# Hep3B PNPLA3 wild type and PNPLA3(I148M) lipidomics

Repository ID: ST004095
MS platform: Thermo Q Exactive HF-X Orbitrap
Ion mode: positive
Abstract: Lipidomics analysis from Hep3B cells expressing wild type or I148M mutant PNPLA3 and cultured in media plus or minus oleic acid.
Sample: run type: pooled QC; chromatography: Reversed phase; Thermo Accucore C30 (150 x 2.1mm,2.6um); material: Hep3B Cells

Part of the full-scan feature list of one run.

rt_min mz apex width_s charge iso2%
18.19 869.721 2.3e6 6 1 -
18.19 917.793 1.6e6 6 1 -
18.19 940.739 1.5e6 6 1 29
18.19 911.708 6.2e5 6 1 -
18.20 864.765 3.7e6 6 1 -
18.20 1388.960 3.1e6 12 1 35
18.20 864.708 1.7e6 6 1 -
18.20 838.749 1.2e6 8 1 -
18.20 843.705 7.1e5 5 - -
18.20 1438.974 7.0e5 12 1 -
18.22 1276.354 8.0e6 5 1 -
18.22 1887.516 2.8e6 5 1 -
18.22 1886.515 1.5e6 5 - -
18.22 1304.366 1.4e6 5 1 88
18.22 1303.364 1.0e6 5 - -
18.22 1514.442 6.7e5 4 1 -
18.22 1914.528 6.2e5 4 1 -
18.25 762.660 8.4e5 7 1 -
18.25 945.751 7.7e5 12 - -
18.26 788.676 1.8e6 10 1 19
18.26 964.796 1.6e6 6 1 -
18.26 969.753 8.3e5 6 1 -
18.26 943.737 7.2e5 6 1 -
18.28 938.781 1.5e6 6 1 -
18.30 1414.975 8.3e6 10 1 44
18.30 664.661 3.0e6 6 - -
18.30 646.650 2.3e6 6 1 23
18.30 1464.991 1.9e6 10 1 -
18.30 888.765 1.5e6 8 - -
18.30 1397.948 1.3e6 9 1 41
18.30 1419.928 8.7e5 9 1 53
18.32 722.666 5.8e6 5 1 13
18.32 696.650 2.3e6 6 1 13
18.32 423.383 1.3e6 6 1 -
18.32 313.274 6.4e5 8 - -
18.34 712.645 3.1e6 7 1 18
18.34 727.620 2.3e6 5 1 -
18.34 339.289 8.9e5 6 - -
18.34 759.592 6.6e5 9 - -
18.36 738.661 7.8e6 9 1 15
18.36 743.617 1.9e6 9 1 14
18.36 652.660 1.6e6 5 1 -
18.37 866.780 4.2e6 6 1 20
18.37 940.740 3.1e6 5 1 -
18.37 769.632 2.5e6 19 1 -
18.37 871.736 2.3e6 6 - -
18.37 890.723 2.2e6 6 1 -
18.37 1423.963 1.4e6 9 - -
18.37 577.519 1.3e6 16 1 -
18.37 549.488 1.1e6 8 1 -
18.37 934.805 9.8e5 8 1 34
18.37 1425.969 7.3e5 9 1 -
18.37 945.697 5.9e5 5 - -
18.39 916.739 1.7e6 8 - -
18.39 864.708 1.2e6 6 - -
18.39 1445.942 1.0e6 8 1 58
18.39 883.775 9.9e5 4 1 -
18.39 840.764 8.0e5 7 1 -
18.40 662.681 1.1e6 6 1 -
18.40 687.572 1.0e6 7 1 -
18.42 369.351 2.5e6 9 1 -
18.42 1424.967 1.1e6 10 - -
18.43 966.755 5.3e6 6 1 26
18.43 898.721 1.7e6 16 1 27
18.43 1491.006 1.5e6 16 1 -
18.43 971.710 1.2e6 6 1 -
18.43 993.769 6.8e5 10 1 -
18.45 1960.537 1.2e6 4 1 -
18.45 844.680 8.8e5 9 - -
18.47 1058.836 2.1e6 6 1 23
18.47 964.796 9.9e5 6 - -
18.47 605.550 7.8e5 6 1 -
18.47 1032.820 6.2e5 11 1 -
18.48 814.692 5.5e6 6 - -
18.48 887.689 1.9e6 4 1 -
18.48 903.662 1.7e6 5 1 23
18.48 1402.976 1.6e6 8 1 31
18.48 865.710 1.1e6 11 - -
18.48 776.748 1.0e6 5 1 -
18.48 909.744 9.6e5 5 1 -
18.48 819.647 7.9e5 9 1 -
18.48 670.634 6.3e5 9 - -
18.49 840.708 7.2e6 7 1 22
18.49 1589.462 8.1e5 4 1 98
18.51 940.797 4.3e6 5 1 -
18.51 383.331 2.5e6 4 - -
18.51 914.780 2.3e6 5 1 -
18.51 945.754 1.5e6 4 1 -
18.51 830.697 1.4e6 29 1 -
18.51 876.803 1.4e6 5 1 -
18.51 1470.018 1.2e6 8 1 -
18.51 1449.980 1.2e6 7 1 42
18.51 992.770 1.0e6 4 - -
18.51 1471.957 7.8e5 8 1 55
18.52 1377.383 2.1e6 4 1 -
18.52 804.683 1.7e6 22 1 18
18.52 367.336 1.1e6 5 1 -
18.54 603.535 1.2e6 16 - -
18.55 892.795 6.2e6 17 1 24
18.55 918.811 6.0e6 6 1 33
